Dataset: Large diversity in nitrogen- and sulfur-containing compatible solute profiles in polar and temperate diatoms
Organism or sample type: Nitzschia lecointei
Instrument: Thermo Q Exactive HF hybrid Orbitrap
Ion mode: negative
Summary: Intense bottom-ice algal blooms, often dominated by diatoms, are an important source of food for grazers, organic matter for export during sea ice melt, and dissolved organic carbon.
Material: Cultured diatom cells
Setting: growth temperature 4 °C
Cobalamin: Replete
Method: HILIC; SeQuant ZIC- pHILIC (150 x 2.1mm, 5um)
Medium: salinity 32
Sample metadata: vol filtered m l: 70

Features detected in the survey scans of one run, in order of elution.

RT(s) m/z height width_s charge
614 222.098 9.4e4 8 -
614 284.267 9.1e4 9 -
614 135.055 8.1e4 9 -
615 61.002 3.9e5 3 -
615 61.003 3.2e5 20 -
615 597.154 2.3e5 7 -
615 227.454 1.9e5 48 -
615 61.010 1.8e5 7 -
615 329.074 1.3e5 7 -
616 129.003 1.9e5 23 -
616 119.016 8.3e4 5 -
617 110.035 1.8e5 5 -
617 308.171 1.4e5 10 -
617 72.008 1.3e5 28 -
617 149.046 1.1e5 5 -
617 108.019 1.1e5 6 -
617 283.630 7.7e4 11 -
618 101.023 3.0e5 20 -
618 114.019 1.5e5 7 -
618 288.194 1.4e5 18 -
619 227.457 1.2e5 11 -
620 61.005 2.2e5 21 -
620 91.021 1.1e5 18 -
621 60.982 4.7e5 8 -
621 61.027 2.9e5 17 -
621 209.067 1.1e5 9 -
621 155.001 9.5e4 7 -
621 339.904 1.6e5 49 -
621 328.125 1.4e5 10 -
623 187.061 2.0e5 13 -
623 146.072 1.7e5 4 -
623 173.082 1.7e5 16 -
623 198.078 1.1e5 4 -
623 89.013 1.1e5 5 -
623 115.003 8.7e4 16 -
624 60.869 3.9e5 4 -
624 372.152 2.9e5 10 -
625 136.051 4.7e5 5 -
625 82.029 4.6e5 4 -
625 163.062 3.5e5 15 -
625 123.055 3.4e5 6 -
625 150.066 3.3e5 7 -
625 147.067 2.5e5 7 -
625 347.096 1.3e5 5 -
625 93.008 1.1e5 4 -
626 65.013 7.1e5 4 -
626 145.051 5.9e5 6 -
626 92.024 5.3e5 6 -
626 68.013 5.3e5 4 -
626 82.040 4.8e5 7 -
626 122.035 3.1e5 9 -
626 81.045 3.0e5 4 -
626 95.024 3.0e5 6 -
626 110.035 2.6e5 3 -
626 111.055 2.5e5 6 -
626 99.019 1.9e5 12 -
626 97.040 1.3e5 5 -
626 73.028 1.3e5 5 -
626 149.046 1.2e5 6 -
626 111.019 1.1e5 4 -
626 163.024 1.1e5 18 -
628 316.089 3.2e5 11 -
628 60.957 2.9e5 62 -
628 125.899 8.2e4 5 -
629 154.017 1.0e5 7 -
629 289.070 6.5e5 9 -
629 507.194 4.4e5 7 -
629 291.067 2.3e5 9 -
629 275.063 1.9e5 6 -
630 275.075 2.7e5 12 -
630 155.001 1.0e5 4 -
632 429.162 1.5e5 10 -
632 101.060 9.8e4 8 -
633 113.023 9.0e4 6 -
634 408.163 1.3e5 7 -
634 136.032 9.7e4 4 -
635 60.869 5.2e5 10 -
635 131.070 2.1e5 12 -
635 278.125 1.1e5 5 -
636 92.024 7.1e5 5 -
636 68.013 6.5e5 4 -
636 136.051 6.2e5 4 -
636 82.029 5.9e5 7 -
636 131.035 5.0e5 7 -
636 134.035 4.4e5 9 -
636 122.035 4.1e5 5 -
636 123.055 3.9e5 4 -
636 107.024 3.8e5 9 -
636 111.055 3.3e5 4 -
636 110.035 2.9e5 10 -
636 373.112 2.2e5 12 -
636 137.035 2.0e5 19 -
636 144.056 1.4e5 6 -
636 190.073 1.4e5 7 -
636 96.008 1.4e5 11 -
636 96.056 1.3e5 10 -
636 172.062 1.1e5 5 -
637 410.204 3.1e5 9 -
637 197.030 2.3e5 14 -
637 115.039 1.3e5 47 -
637 115.075 1.1e5 15 -
637 213.087 1.0e5 10 -
638 235.138 5.4e5 12 -
638 316.163 4.5e5 12 -
638 237.124 3.1e5 55 -
638 409.160 2.0e5 8 -
638 164.035 1.9e5 9 -
638 116.933 1.4e5 44 -
638 111.068 1.2e5 9 -
639 93.045 3.1e5 13 -
639 61.027 2.9e5 20 -
639 227.451 1.9e5 55 -
639 61.036 1.9e5 12 -
639 64.000 1.6e5 15 -
639 112.039 1.6e5 17 -
639 191.038 1.4e5 10 -
640 197.043 5.9e5 15 -
640 181.014 2.2e5 13 -
640 143.107 1.6e5 89 -
641 60.869 5.5e5 8 -
641 335.123 1.2e5 6 -
641 177.041 1.1e5 13 -
642 60.974 1.2e5 7 -
643 96.976 5.7e5 20 -
643 96.984 1.8e5 19 -
643 156.943 9.4e4 7 -
644 208.934 2.1e5 12 -
644 171.012 1.8e5 25 -
644 77.968 1.7e5 28 -
644 196.054 1.2e5 9 -
645 130.040 4.6e5 4 -
645 148.051 4.1e5 11 -
645 173.957 2.5e5 14 -
645 174.954 2.2e5 14 -
645 131.035 4.4e5 9 -
645 194.905 2.5e5 27 -
645 155.946 1.3e5 12 -
646 214.080 2.7e5 21 -
646 215.033 2.4e5 24 -
647 304.145 7.2e5 10 -
647 232.925 2.0e5 12 -
647 153.027 1.9e5 9 -
647 317.055 1.3e5 10 -
647 91.021 1.2e5 10 -
648 82.040 5.3e5 8 -
648 99.019 2.7e5 18 -
648 311.110 2.2e5 10 -
648 144.056 2.1e5 8 -
648 74.024 2.0e5 18 -
648 149.046 1.6e5 12 -
648 111.019 1.6e5 8 -
648 198.078 1.5e5 21 -
648 121.040 1.5e5 21 -
649 60.869 4.7e5 18 -
649 89.023 2.0e5 22 -
650 305.012 4.3e5 11 -
650 61.004 2.5e5 36 -
650 78.966 1.8e5 25 -
650 196.054 1.1e5 6 -
650 143.034 9.9e4 12 -
651 92.024 6.7e5 5 -
651 68.013 5.9e5 7 -
651 150.066 3.8e5 12 -
651 114.019 3.7e5 16 -
651 107.043 3.5e5 11 -
651 86.024 2.9e5 16 -
651 285.082 2.5e5 8 -
651 108.019 2.4e5 7 -
651 177.078 2.0e5 12 -
651 96.056 1.5e5 8 -
651 210.931 9.6e4 7 -
652 214.080 2.2e5 24 -
652 61.010 1.6e5 5 -
652 235.954 1.3e5 15 -
652 163.024 8.3e4 10 -
653 116.927 4.9e5 28 -
653 161.045 3.9e5 26 -
654 113.023 2.0e5 17 -
654 60.974 1.4e5 12 -
654 80.916 1.3e5 33 -
655 91.058 4.0e5 9 -
655 61.036 2.3e5 10 -
656 448.232 1.4e5 21 -
657 61.027 3.3e5 14 -
657 162.067 1.7e5 7 -
658 114.935 2.5e5 20 -
658 176.056 1.4e5 7 -
659 299.098 3.4e5 12 -
659 170.045 1.4e5 12 -
659 208.934 9.1e4 7 -
660 167.043 6.8e5 22 -
660 146.045 2.9e5 6 -
660 101.071 1.8e5 11 -
660 168.015 1.7e5 22 -
660 101.060 1.5e5 37 -
660 313.102 1.3e5 18 -
661 325.126 3.6e5 13 -
661 124.051 2.4e5 7 -
661 144.066 2.2e5 9 -
661 138.066 2.0e5 7 -
